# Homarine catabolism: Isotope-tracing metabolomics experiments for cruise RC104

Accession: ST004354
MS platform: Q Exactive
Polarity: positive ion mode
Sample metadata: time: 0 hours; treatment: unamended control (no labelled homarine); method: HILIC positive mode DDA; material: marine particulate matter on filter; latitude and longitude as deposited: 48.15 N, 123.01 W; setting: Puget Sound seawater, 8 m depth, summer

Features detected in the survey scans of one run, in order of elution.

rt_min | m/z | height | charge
15.87 | 243.0162 | 7.7e3 | -
15.87 | 361.9188 | 7.0e3 | -
15.89 | 166.0733 | 1.1e4 | -
15.89 | 196.9751 | 8.7e3 | -
15.89 | 165.0508 | 7.9e3 | -
15.92 | 142.0479 | 1.3e4 | -
15.92 | 123.0152 | 9.1e3 | -
15.92 | 95.0859 | 8.9e3 | -
15.92 | 110.0603 | 6.6e3 | -
15.94 | 125.0470 | 9.6e3 | -
15.94 | 112.0507 | 7.9e3 | -
15.94 | 163.5243 | 7.7e3 | -
15.94 | 74.0328 | 6.9e3 | -
15.96 | 137.0559 | 7.8e3 | -
15.99 | 89.0602 | 7.1e3 | -
15.99 | 324.9677 | 6.6e3 | -
16.01 | 154.0048 | 7.5e3 | -
16.03 | 131.1178 | 2.6e4 | -
16.03 | 647.8828 | 7.6e3 | -
16.03 | 243.2064 | 7.1e3 | -
16.06 | 156.9824 | 2.0e4 | -
16.06 | 525.8924 | 8.5e3 | -
16.08 | 183.0334 | 9.7e3 | -
16.08 | 330.9750 | 8.9e3 | -
16.08 | 115.0949 | 7.0e3 | -
16.10 | 117.0660 | 8.9e3 | -
16.10 | 495.8829 | 6.9e3 | -
16.10 | 362.9271 | 6.8e3 | -
16.10 | 470.9377 | 6.4e3 | -
16.10 | 308.9900 | 6.2e3 | -
16.12 | 186.0359 | 1.1e4 | -
16.15 | 169.0469 | 8.6e3 | -
16.15 | 503.9106 | 8.0e3 | -
16.15 | 135.0474 | 6.3e3 | -
16.15 | 500.9472 | 6.2e3 | -
16.17 | 115.0600 | 1.5e4 | -
16.17 | 142.1226 | 8.7e3 | -
16.17 | 101.0280 | 8.4e3 | -
16.20 | 198.1276 | 7.3e3 | -
16.20 | 273.9394 | 6.6e3 | -
16.22 | 279.1588 | 1.0e4 | -
16.22 | 304.9927 | 8.4e3 | -
16.22 | 193.1334 | 8.2e3 | -
16.22 | 163.0752 | 7.8e3 | -
16.24 | 142.0479 | 1.4e4 | -
16.24 | 187.1262 | 9.2e3 | -
16.24 | 269.9737 | 9.1e3 | -
16.24 | 283.9537 | 8.7e3 | -
16.24 | 502.9143 | 8.3e3 | -
16.24 | 345.9155 | 8.2e3 | -
16.27 | 156.9825 | 2.1e4 | -
16.27 | 436.3415 | 9.1e3 | -
16.27 | 416.9775 | 8.2e3 | -
16.27 | 375.1157 | 7.9e3 | -
16.27 | 468.9048 | 7.8e3 | -
16.29 | 243.0162 | 8.0e3 | -
16.32 | 123.3942 | 9.4e3 | -
16.32 | 147.0076 | 7.7e3 | -
16.32 | 245.9683 | 7.4e3 | -
16.34 | 97.0400 | 8.6e3 | -
16.34 | 384.4024 | 8.4e3 | -
16.34 | 354.9773 | 7.2e3 | -
16.36 | 91.5428 | 1.0e4 | -
16.36 | 329.9784 | 7.5e3 | -
16.39 | 524.8963 | 8.6e3 | -
16.39 | 160.0227 | 8.3e3 | -
16.39 | 642.8868 | 8.1e3 | -
16.39 | 111.5410 | 7.4e3 | -
16.39 | 158.9860 | 7.0e3 | -
16.41 | 172.1523 | 9.7e3 | -
16.41 | 119.0358 | 7.8e3 | -
16.44 | 142.0479 | 1.6e4 | -
16.44 | 145.0276 | 7.9e3 | -
16.44 | 181.1625 | 6.8e3 | -
16.44 | 229.1989 | 6.3e3 | -
16.46 | 165.0508 | 8.3e3 | -
16.46 | 244.1904 | 7.6e3 | -
16.46 | 167.0127 | 7.0e3 | -
16.48 | 188.9232 | 1.0e4 | -
16.48 | 179.0636 | 7.6e3 | -
16.48 | 104.0372 | 6.9e3 | -
16.48 | 165.1465 | 6.9e3 | -
16.50 | 260.0010 | 8.6e3 | -
16.50 | 117.1023 | 8.2e3 | -
16.50 | 359.1381 | 7.9e3 | -
16.50 | 426.9476 | 6.9e3 | -
16.53 | 142.0478 | 1.3e4 | -
16.53 | 150.0266 | 8.4e3 | -
16.53 | 83.0393 | 8.3e3 | -
16.53 | 165.0302 | 7.5e3 | -
16.53 | 394.0063 | 7.0e3 | -
16.53 | 241.9988 | 6.8e3 | -
16.55 | 240.9854 | 9.4e3 | -
16.55 | 106.0528 | 7.9e3 | -
16.55 | 198.1277 | 7.7e3 | -
16.55 | 73.0784 | 7.5e3 | -
16.57 | 123.0155 | 1.0e4 | -
16.57 | 663.8606 | 8.5e3 | -
16.57 | 243.0163 | 6.8e3 | -
16.57 | 330.9749 | 6.5e3 | -
